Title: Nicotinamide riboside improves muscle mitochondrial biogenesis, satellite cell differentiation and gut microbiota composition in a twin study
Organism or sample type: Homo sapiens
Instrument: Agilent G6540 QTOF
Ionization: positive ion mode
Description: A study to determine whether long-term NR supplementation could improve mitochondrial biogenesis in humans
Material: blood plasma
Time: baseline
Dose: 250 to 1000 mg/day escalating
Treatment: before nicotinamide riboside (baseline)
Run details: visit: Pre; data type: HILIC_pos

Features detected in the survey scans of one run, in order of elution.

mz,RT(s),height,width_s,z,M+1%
114.055,486,3.8e2,4,-,-
152.947,487,7.6e2,5,-,-
90.935,487,4.2e2,5,-,-
218.979,488,9.7e2,8,-,-
203.064,488,5.2e2,21,-,-
239.081,488,4.0e2,9,-,-
318.877,488,1.9e3,5,-,-
323.931,488,1.3e3,9,-,-
64.016,488,1.2e3,6,-,-
344.875,488,1.2e3,4,-,-
474.832,488,9.0e2,3,-,-
184.144,488,5.9e2,6,-,-
480.799,488,4.7e2,4,-,-
483.406,488,4.3e2,12,-,-
359.902,489,1.3e3,4,-,-
386.863,489,6.8e2,8,-,-
427.890,489,6.6e2,9,-,-
412.862,489,5.8e2,3,-,-
391.862,489,4.2e2,4,-,-
448.834,489,1.8e3,4,-,-
282.905,489,1.3e3,11,-,-
385.903,489,1.3e3,4,-,-
516.819,489,9.2e2,5,-,-
350.892,489,5.0e2,14,-,-
364.957,489,4.8e2,12,-,-
84.959,490,1.2e3,12,-,-
193.974,490,8.4e2,18,-,-
212.143,490,6.2e2,15,-,-
454.852,490,4.3e2,9,-,-
245.916,491,5.6e2,10,-,-
195.186,491,5.3e2,4,-,-
312.359,492,5.5e2,9,-,-
213.197,492,3.9e2,11,-,-
307.913,492,7.2e2,7,-,-
227.174,492,6.9e2,12,-,-
136.930,492,4.2e2,7,-,-
137.071,493,7.2e2,4,-,-
271.918,493,5.8e2,10,-,-
322.287,493,4.8e2,12,-,-
395.353,493,4.2e2,7,-,-
218.982,494,1.1e3,9,-,-
424.363,494,8.2e2,36,-,-
168.123,494,7.8e2,8,-,-
226.159,495,5.3e2,10,-,-
413.268,495,6.4e2,11,-,-
177.959,495,5.3e2,7,-,-
439.383,497,4.1e2,10,-,-
540.448,497,5.4e2,22,-,-
318.873,497,5.3e2,6,-,-
384.402,497,5.3e2,15,-,-
137.070,497,5.2e2,12,-,-
398.373,497,4.0e2,3,-,-
235.001,498,1.6e3,12,-,-
436.343,498,1.5e3,5,-,-
112.040,499,3.9e2,7,-,-
193.143,500,9.0e2,13,-,-
136.931,500,5.6e2,4,-,-
271.915,500,5.5e2,13,-,-
195.188,500,4.8e2,3,-,-
279.157,500,5.6e2,8,-,-
199.131,500,5.6e2,17,-,-
395.356,500,4.2e2,11,-,-
369.383,501,5.0e2,4,-,-
527.434,502,4.3e2,40,-,-
266.223,502,5.4e2,6,-,-
195.185,502,4.0e2,4,-,-
125.107,503,2.0e3,12,-,-
157.169,503,5.2e2,5,-,-
272.232,503,5.9e2,13,-,-
503.959,504,8.1e2,5,-,-
218.978,504,7.8e2,5,-,-
168.016,504,5.4e2,11,-,-
239.146,504,5.3e2,7,-,-
476.953,504,5.1e2,4,-,-
336.316,504,4.8e2,7,-,-
462.931,504,4.7e2,4,-,-
378.979,505,1.2e3,3,-,-
103.050,505,4.9e2,7,-,-
289.291,506,4.5e2,18,-,-
537.533,507,6.6e2,5,-,-
364.341,507,4.8e2,4,-,-
220.934,507,4.3e2,9,-,-
165.110,508,6.2e2,3,-,-
308.294,508,6.2e2,13,-,-
437.347,509,8.1e2,7,-,-
496.420,509,6.4e2,15,-,-
111.056,509,5.3e2,6,-,-
428.337,509,5.1e2,18,-,-
243.206,509,3.9e2,6,-,-
439.381,509,5.7e2,14,-,-
565.567,509,5.2e2,38,-,-
151.035,509,4.0e2,19,-,-
195.187,510,4.2e2,6,-,-
340.350,511,4.0e2,15,-,-
350.325,511,7.5e2,26,-,-
384.405,511,5.7e2,13,-,-
90.935,512,4.6e2,22,-,-
147.055,512,4.2e2,9,-,-
261.960,512,4.1e2,9,-,-
358.369,512,4.0e2,14,-,-
